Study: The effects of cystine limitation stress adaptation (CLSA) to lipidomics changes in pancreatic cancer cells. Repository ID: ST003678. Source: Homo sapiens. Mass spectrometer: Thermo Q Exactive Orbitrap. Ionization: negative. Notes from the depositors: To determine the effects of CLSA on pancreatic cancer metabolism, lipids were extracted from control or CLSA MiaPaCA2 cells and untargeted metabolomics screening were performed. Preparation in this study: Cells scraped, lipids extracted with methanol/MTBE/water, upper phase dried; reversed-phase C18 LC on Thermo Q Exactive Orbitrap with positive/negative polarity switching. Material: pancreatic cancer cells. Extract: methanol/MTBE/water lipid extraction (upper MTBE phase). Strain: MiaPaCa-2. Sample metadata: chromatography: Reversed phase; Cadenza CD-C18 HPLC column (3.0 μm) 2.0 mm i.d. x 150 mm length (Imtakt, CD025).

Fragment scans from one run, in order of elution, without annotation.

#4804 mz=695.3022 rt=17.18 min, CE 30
peaks = [(61.988, 100), (68.971, 17)]

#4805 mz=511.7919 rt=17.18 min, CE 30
peaks = [(68.925, 100), (97.067, 10), (111.077, 10), (167.000, 8), (178.063, 9), (211.917, 8), (217.207, 7), (233.183, 11), (236.060, 10), (424.732, 10)]

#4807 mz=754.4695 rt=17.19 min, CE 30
peaks = [(68.933, 2), (154.020, 2), (227.924, 3), (253.217, 100), (622.869, 3), (650.004, 3), (701.984, 3), (741.590, 3)]

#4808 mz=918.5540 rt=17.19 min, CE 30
peaks = [(88.951, 4), (112.987, 100), (311.925, 5), (335.795, 4), (378.858, 5), (423.751, 4), (468.206, 6), (468.242, 5), (527.995, 4), (610.507, 4), (690.940, 5), (856.065, 4)]

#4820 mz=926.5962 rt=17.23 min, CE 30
peaks = [(66.038, 3), (75.060, 3), (86.031, 3), (135.154, 3), (157.902, 3), (159.120, 3), (168.044, 5), (224.070, 4), (283.243, 15), (285.258, 4), (327.234, 26), (329.249, 11), (331.265, 100), (374.283, 3), (477.936, 3), (537.886, 3), (556.339, 4), (804.628, 3), (806.515, 3)]

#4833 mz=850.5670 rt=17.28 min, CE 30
peaks = [(78.959, 5), (168.044, 12), (203.181, 5), (224.070, 9), (253.217, 20), (257.228, 26), (279.233, 21), (281.249, 98), (282.252, 5), (301.217, 100), (302.221, 4), (303.233, 24), (329.249, 6), (506.325, 7)]

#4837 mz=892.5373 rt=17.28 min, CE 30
peaks = [(112.987, 100), (579.815, 2), (684.846, 2)]

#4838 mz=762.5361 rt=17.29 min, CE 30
peaks = [(115.953, 2), (140.013, 6), (158.013, 2), (168.044, 2), (196.039, 5), (241.218, 59), (251.126, 2), (253.217, 100), (259.242, 3), (279.233, 67), (303.233, 66), (322.657, 2), (329.250, 17), (335.763, 2), (337.378, 3), (461.475, 2), (493.167, 3), (568.105, 3), (606.205, 3), (613.020, 3)]

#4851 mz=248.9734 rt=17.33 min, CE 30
peaks = [(112.987, 5), (228.989, 1), (248.973, 100)]

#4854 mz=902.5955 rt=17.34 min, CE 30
peaks = [(124.098, 2), (168.044, 3), (199.892, 2), (224.070, 3), (253.116, 2), (285.259, 4), (305.249, 100), (329.108, 2), (329.249, 44), (412.835, 2), (487.151, 2), (494.428, 3), (876.500, 2)]

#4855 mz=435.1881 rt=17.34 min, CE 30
peaks = [(57.034, 93), (59.014, 46), (61.988, 100), (84.941, 44), (87.009, 99), (95.904, 44), (97.067, 60), (99.046, 74), (106.037, 47), (163.833, 45), (200.960, 49), (206.109, 43), (233.098, 41), (241.775, 48), (293.049, 53), (390.931, 45), (401.224, 56), (423.675, 47)]

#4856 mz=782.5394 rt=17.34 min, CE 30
peaks = [(83.891, 6), (152.997, 7), (168.050, 6), (191.089, 5), (235.887, 6), (296.882, 6), (303.233, 100), (303.362, 6), (436.283, 12), (514.872, 6), (556.132, 7)]

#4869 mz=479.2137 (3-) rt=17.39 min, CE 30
peaks = [(100.346, 68), (104.436, 84), (145.166, 71), (218.112, 89), (233.532, 80), (249.382, 83), (331.477, 81), (351.312, 74), (497.984, 88), (1011.534, 93), (1271.822, 100)]

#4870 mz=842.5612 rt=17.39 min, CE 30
peaks = [(61.988, 18), (75.948, 10), (78.959, 11), (82.973, 10), (94.954, 10), (112.987, 84), (122.857, 9), (168.044, 19), (246.072, 12), (250.878, 10), (253.218, 48), (303.233, 100), (431.096, 12), (481.304, 11), (542.996, 12), (582.449, 14)]

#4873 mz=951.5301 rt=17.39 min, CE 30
peaks = [(78.959, 17), (112.900, 3), (152.997, 31), (197.044, 4), (223.002, 24), (241.012, 94), (259.023, 8), (275.110, 4), (281.249, 87), (297.038, 13), (303.233, 100), (335.005, 4), (366.924, 3), (417.242, 33), (429.521, 4), (512.179, 3), (545.336, 3), (579.294, 29), (591.521, 4), (597.305, 15), (883.541, 51), (884.535, 4)]

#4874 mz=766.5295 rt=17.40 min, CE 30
peaks = [(65.082, 5), (83.970, 4), (104.970, 5), (126.842, 6), (135.057, 5), (227.202, 10), (253.217, 50), (279.233, 100), (305.249, 11), (490.407, 5), (592.004, 5), (592.621, 5), (636.160, 6), (688.388, 5)]

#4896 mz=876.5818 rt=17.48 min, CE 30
peaks = [(78.960, 5), (88.981, 4), (145.909, 4), (168.044, 18), (224.070, 8), (253.218, 5), (259.242, 4), (279.233, 52), (281.249, 15), (301.217, 7), (303.233, 96), (305.249, 100), (307.264, 15), (312.037, 4), (329.249, 25), (395.434, 4), (399.243, 4), (534.894, 4), (555.883, 4), (626.518, 4)]

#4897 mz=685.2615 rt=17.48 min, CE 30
peaks = [(61.988, 100), (97.263, 3)]

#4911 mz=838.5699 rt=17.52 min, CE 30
peaks = [(78.959, 3), (168.044, 6), (224.070, 5), (241.218, 30), (259.243, 9), (267.233, 65), (268.236, 3), (303.233, 100), (304.237, 4), (329.249, 19), (331.264, 3), (492.310, 4)]

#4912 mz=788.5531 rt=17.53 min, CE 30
peaks = [(168.044, 4), (224.070, 3), (239.202, 8), (241.218, 9), (253.218, 100), (267.233, 75), (268.236, 4), (279.233, 15), (281.248, 4), (329.249, 8), (492.310, 3)]

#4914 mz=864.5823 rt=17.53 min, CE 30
peaks = [(168.044, 7), (224.070, 3), (267.233, 100), (285.259, 3), (329.249, 50)]

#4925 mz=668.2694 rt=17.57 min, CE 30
peaks = [(170.843, 65), (465.912, 91), (511.093, 83), (526.464, 100)]

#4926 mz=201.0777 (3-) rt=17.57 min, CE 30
peaks = [(57.034, 21), (59.014, 20), (70.630, 3), (70.631, 4), (83.051, 10), (85.030, 4), (87.009, 79), (97.067, 10), (99.046, 17), (103.005, 6), (113.062, 19), (127.041, 17), (139.041, 4), (139.077, 10), (139.114, 31), (143.036, 5), (143.109, 4), (157.088, 19), (180.992, 4), (183.067, 4), (183.103, 23), (201.078, 100)]

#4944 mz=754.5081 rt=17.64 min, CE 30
peaks = [(59.014, 8), (78.959, 41), (140.013, 45), (152.997, 5), (196.039, 6), (214.049, 6), (253.218, 59), (256.238, 4), (259.243, 14), (269.029, 3), (303.233, 100), (664.385, 4)]

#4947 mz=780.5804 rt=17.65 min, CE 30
peaks = [(76.060, 2), (78.959, 5), (124.081, 3), (140.013, 13), (141.069, 2), (196.038, 4), (214.049, 4), (253.217, 11), (271.228, 100), (273.990, 2), (279.233, 17), (303.233, 17), (329.249, 6), (434.831, 2), (466.331, 13), (472.838, 2), (615.429, 2), (616.562, 2), (633.883, 3), (654.994, 3), (720.560, 3)]

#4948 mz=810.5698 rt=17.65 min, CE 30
peaks = [(64.961, 5), (69.033, 12), (69.035, 40), (78.959, 11), (95.128, 5), (143.017, 5), (152.997, 26), (154.000, 6), (154.923, 5), (187.799, 5), (253.217, 5), (255.233, 27), (256.237, 8), (257.239, 6), (282.252, 6), (303.233, 100), (314.731, 5), (329.249, 26), (331.787, 6), (449.990, 5), (519.379, 5)]

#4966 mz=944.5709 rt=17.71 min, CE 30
peaks = [(91.107, 3), (112.987, 100), (135.949, 4), (141.897, 4), (179.918, 3), (252.058, 3), (356.915, 4), (538.915, 4), (756.923, 4), (864.685, 4)]

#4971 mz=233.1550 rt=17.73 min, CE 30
peaks = [(83.051, 1), (233.155, 100)]

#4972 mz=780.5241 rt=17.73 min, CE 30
peaks = [(59.014, 10), (78.959, 45), (122.002, 10), (127.162, 7), (140.013, 53), (196.039, 23), (197.044, 7), (214.049, 8), (253.218, 100), (255.233, 7), (271.228, 26), (279.233, 10), (303.233, 36), (329.249, 93), (345.959, 8), (385.811, 6), (393.220, 7), (407.415, 7), (489.198, 7), (588.913, 8), (592.120, 7), (693.373, 7)]

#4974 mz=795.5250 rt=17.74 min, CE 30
peaks = [(127.957, 5), (135.960, 6), (171.007, 7), (206.972, 5), (237.948, 6), (259.242, 6), (274.758, 5), (281.249, 52), (288.906, 5), (296.235, 5), (303.234, 100), (341.028, 5), (611.446, 5), (650.962, 5), (782.674, 6), (793.225, 7)]

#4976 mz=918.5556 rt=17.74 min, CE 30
peaks = [(69.919, 5), (69.921, 7), (85.893, 2), (99.924, 2), (112.987, 100), (169.858, 3), (223.247, 2), (255.233, 6), (424.806, 3), (592.628, 3), (664.068, 3), (666.608, 3)]

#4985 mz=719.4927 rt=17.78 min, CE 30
peaks = [(78.960, 6), (130.989, 4), (152.997, 39), (171.007, 7), (227.202, 65), (253.218, 83), (255.233, 92), (256.236, 4), (281.249, 100), (285.138, 3), (327.233, 3), (350.078, 3), (456.998, 4), (486.800, 3)]

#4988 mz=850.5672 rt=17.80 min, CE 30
peaks = [(168.044, 6), (224.070, 4), (255.233, 100), (256.237, 4), (283.243, 9), (327.233, 15)]

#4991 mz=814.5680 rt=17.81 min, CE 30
peaks = [(59.014, 3), (116.023, 2), (125.123, 2), (150.180, 2), (168.044, 4), (241.218, 3), (253.218, 35), (267.233, 85), (279.233, 100), (280.236, 3), (293.249, 23), (305.249, 22), (318.989, 3), (329.249, 14), (333.073, 3), (362.795, 3), (396.848, 2), (401.242, 3), (411.261, 2), (427.729, 3), (490.581, 3), (741.597, 2)]

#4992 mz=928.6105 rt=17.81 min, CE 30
peaks = [(66.912, 3), (78.959, 4), (84.968, 3), (96.961, 4), (96.970, 4), (108.002, 3), (131.994, 3), (146.865, 3), (152.997, 4), (168.044, 3), (224.070, 4), (305.249, 13), (328.397, 4), (329.249, 82), (331.265, 100), (346.767, 3), (666.748, 4), (687.446, 3)]

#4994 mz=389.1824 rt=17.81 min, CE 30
peaks = [(87.010, 100), (102.109, 58), (119.121, 59), (133.852, 63), (163.053, 68), (167.184, 71), (173.166, 56), (174.000, 60), (203.911, 69), (205.235, 72), (205.887, 69)]

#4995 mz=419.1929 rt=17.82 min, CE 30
peaks = [(83.063, 43), (87.009, 69), (140.910, 45), (207.875, 40), (255.006, 100), (275.011, 63), (294.979, 44), (399.009, 45)]

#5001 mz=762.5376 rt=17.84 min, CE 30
peaks = [(78.959, 3), (168.044, 3), (224.070, 6), (227.202, 24), (239.202, 26), (241.218, 76), (253.218, 100), (255.233, 17), (267.233, 17), (279.233, 10), (281.249, 10), (301.217, 3), (303.232, 13)]

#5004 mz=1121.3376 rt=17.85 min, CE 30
peaks = [(225.274, 88), (227.834, 84), (231.155, 83), (375.069, 86), (518.930, 86), (668.072, 100), (768.701, 82), (802.135, 93), (823.820, 86), (1038.702, 93)]

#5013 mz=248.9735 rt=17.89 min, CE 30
peaks = [(97.263, 2), (228.990, 1), (248.973, 100)]

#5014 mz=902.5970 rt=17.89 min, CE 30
peaks = [(63.060, 7), (78.959, 15), (96.961, 9), (96.970, 12), (103.056, 7), (168.044, 8), (176.135, 7), (289.789, 8), (303.233, 31), (305.249, 55), (306.252, 7), (307.264, 100), (329.249, 27), (331.264, 28), (466.309, 8), (727.127, 8)]

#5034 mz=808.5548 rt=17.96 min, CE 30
peaks = [(78.960, 5), (97.966, 5), (132.023, 4), (135.072, 4), (152.997, 6), (209.924, 5), (220.838, 5), (224.069, 6), (226.125, 5), (257.228, 27), (281.248, 11), (301.218, 100), (342.049, 4), (391.415, 4), (446.308, 4), (464.315, 27), (501.797, 6), (533.892, 5), (613.161, 6), (617.365, 5), (705.250, 5), (716.304, 5)]

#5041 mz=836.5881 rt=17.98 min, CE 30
peaks = [(106.997, 13), (112.095, 10), (202.759, 12), (220.957, 11), (243.280, 10), (260.256, 11), (303.233, 100), (329.249, 97), (471.661, 11), (490.329, 12), (522.230, 13), (538.738, 12), (541.685, 13), (561.263, 12), (573.115, 14), (599.944, 13), (608.056, 15), (691.797, 15), (827.181, 15)]

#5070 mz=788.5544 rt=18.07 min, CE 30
peaks = [(78.959, 2), (140.013, 7), (196.039, 4), (241.218, 10), (253.217, 8), (255.233, 6), (265.217, 13), (267.233, 7), (279.233, 15), (281.249, 100), (282.253, 4), (283.243, 8), (327.233, 7)]

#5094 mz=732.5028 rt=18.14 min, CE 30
peaks = [(78.959, 19), (87.090, 8), (140.013, 17), (152.997, 20), (195.000, 9), (225.223, 15), (253.217, 16), (255.233, 51), (283.244, 72), (327.234, 90), (404.257, 21), (422.268, 100), (449.186, 10), (469.840, 11), (510.889, 10), (563.121, 9), (627.659, 9), (636.337, 12), (714.909, 10)]

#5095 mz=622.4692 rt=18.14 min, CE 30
peaks = [(52.032, 3), (61.988, 4), (68.996, 35), (112.987, 100), (150.087, 4), (196.143, 4), (215.070, 5), (349.225, 4), (421.435, 4), (472.388, 4)]

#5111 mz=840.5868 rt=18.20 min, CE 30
peaks = [(99.102, 3), (115.898, 2), (155.958, 3), (168.044, 5), (196.039, 3), (213.786, 3), (253.217, 4), (267.233, 100), (268.236, 3), (279.233, 26), (281.248, 16), (293.248, 5), (305.249, 62), (306.252, 3), (329.249, 20), (331.264, 20), (634.935, 3)]

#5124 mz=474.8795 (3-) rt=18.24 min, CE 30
peaks = [(108.893, 91), (111.285, 81), (125.197, 94), (137.122, 89), (146.238, 79), (146.881, 85), (183.632, 90), (193.988, 92), (201.792, 75), (205.762, 100), (220.524, 83), (261.291, 94), (262.114, 87), (344.306, 82), (399.213, 80), (426.155, 81), (486.918, 95), (548.680, 89), (946.239, 89), (1034.646, 88), (1054.044, 96)]

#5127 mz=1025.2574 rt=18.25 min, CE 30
peaks = [(90.882, 4), (91.023, 39), (149.010, 35), (151.053, 4), (151.946, 4), (165.042, 100), (222.959, 5), (223.029, 69), (228.142, 5), (236.000, 4), (239.058, 5), (296.928, 4), (406.835, 4), (859.183, 5), (991.926, 5)]

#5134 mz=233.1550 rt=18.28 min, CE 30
peaks = [(83.051, 2), (233.155, 100)]

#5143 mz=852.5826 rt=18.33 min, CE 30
peaks = [(78.959, 3), (168.044, 8), (205.197, 2), (224.070, 7), (255.233, 73), (256.236, 3), (259.243, 10), (281.249, 64), (303.233, 100), (304.237, 4), (329.249, 21), (506.325, 5)]

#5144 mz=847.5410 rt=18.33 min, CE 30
peaks = [(78.959, 9), (117.964, 4), (152.997, 30), (223.002, 27), (227.982, 4), (241.012, 100), (253.217, 35), (259.022, 4), (267.233, 84), (281.249, 89), (295.264, 38), (297.039, 16), (394.815, 4), (417.242, 23), (431.258, 10), (471.865, 4), (501.225, 4), (511.229, 4), (579.296, 15), (593.312, 4), (736.356, 4), (847.538, 17)]

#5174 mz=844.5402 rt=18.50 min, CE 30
peaks = [(112.987, 100), (241.012, 5), (303.233, 9), (304.236, 8), (377.248, 6), (378.251, 3)]

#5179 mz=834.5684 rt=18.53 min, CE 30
peaks = [(58.925, 3), (59.014, 12), (78.959, 5), (168.044, 5), (224.070, 6), (229.196, 13), (239.238, 3), (281.249, 4), (283.243, 59), (283.264, 3), (327.233, 100), (328.237, 7), (350.730, 4), (367.713, 3), (446.304, 19), (464.315, 53), (491.443, 3), (546.442, 3), (554.642, 3), (684.396, 3), (714.101, 3), (805.591, 3)]

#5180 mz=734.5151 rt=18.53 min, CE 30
peaks = [(53.064, 4), (59.014, 10), (78.959, 5), (152.997, 5), (199.999, 4), (225.186, 5), (229.196, 10), (241.218, 45), (242.221, 8), (281.249, 100), (282.253, 69), (283.243, 54), (303.234, 6), (309.765, 5), (327.233, 66), (406.274, 10), (409.329, 5), (424.284, 61), (488.091, 4), (510.481, 5), (695.251, 5), (727.121, 5)]

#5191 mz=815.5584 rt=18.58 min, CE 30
peaks = [(112.987, 100), (687.547, 4)]

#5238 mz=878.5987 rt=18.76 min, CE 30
peaks = [(168.044, 8), (224.070, 4), (255.233, 100), (257.228, 3), (281.249, 27), (301.218, 9), (303.233, 12), (307.266, 3), (309.280, 8), (329.250, 13), (355.265, 17), (726.807, 2)]

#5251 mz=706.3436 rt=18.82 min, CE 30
peaks = [(53.043, 51), (55.067, 45), (56.984, 47), (78.959, 83), (100.003, 42), (178.830, 52), (238.087, 54), (242.906, 50), (261.809, 46), (377.247, 100), (378.249, 74), (442.278, 58), (474.881, 54), (532.937, 53), (538.384, 49), (613.701, 56), (628.101, 48), (628.682, 46), (687.280, 52)]

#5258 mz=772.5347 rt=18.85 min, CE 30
peaks = [(59.014, 15), (78.959, 19), (107.088, 3), (121.103, 3), (135.119, 4), (140.013, 22), (152.997, 5), (177.166, 3), (196.039, 28), (229.196, 24), (249.186, 3), (265.253, 3), (269.248, 5), (279.234, 3), (281.249, 4), (283.243, 77), (302.685, 3), (327.233, 100), (328.238, 3), (444.289, 31), (462.299, 69), (725.315, 3)]

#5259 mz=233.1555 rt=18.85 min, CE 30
peaks = [(83.051, 1), (233.155, 100)]

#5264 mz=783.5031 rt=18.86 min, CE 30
peaks = [(99.957, 8), (106.940, 7), (120.150, 7), (140.013, 12), (156.900, 7), (253.218, 100), (254.221, 47), (255.740, 8), (281.249, 64), (282.252, 17), (292.914, 8), (312.677, 7), (411.103, 8), (426.874, 8), (578.555, 8)]

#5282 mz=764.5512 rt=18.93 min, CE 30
peaks = [(78.959, 3), (140.013, 7), (168.044, 4), (196.039, 5), (224.070, 3), (227.202, 21), (241.218, 90), (255.233, 100), (256.237, 3), (259.243, 4), (269.249, 20), (281.249, 34), (285.259, 3), (303.233, 41), (304.237, 2), (329.249, 28), (330.252, 3)]

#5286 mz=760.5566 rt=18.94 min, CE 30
peaks = [(61.988, 23), (70.104, 12), (75.080, 3), (117.878, 3), (251.202, 100), (253.217, 13), (255.207, 3), (281.248, 6), (336.981, 3), (347.694, 3), (466.330, 6), (466.446, 3), (739.220, 4)]
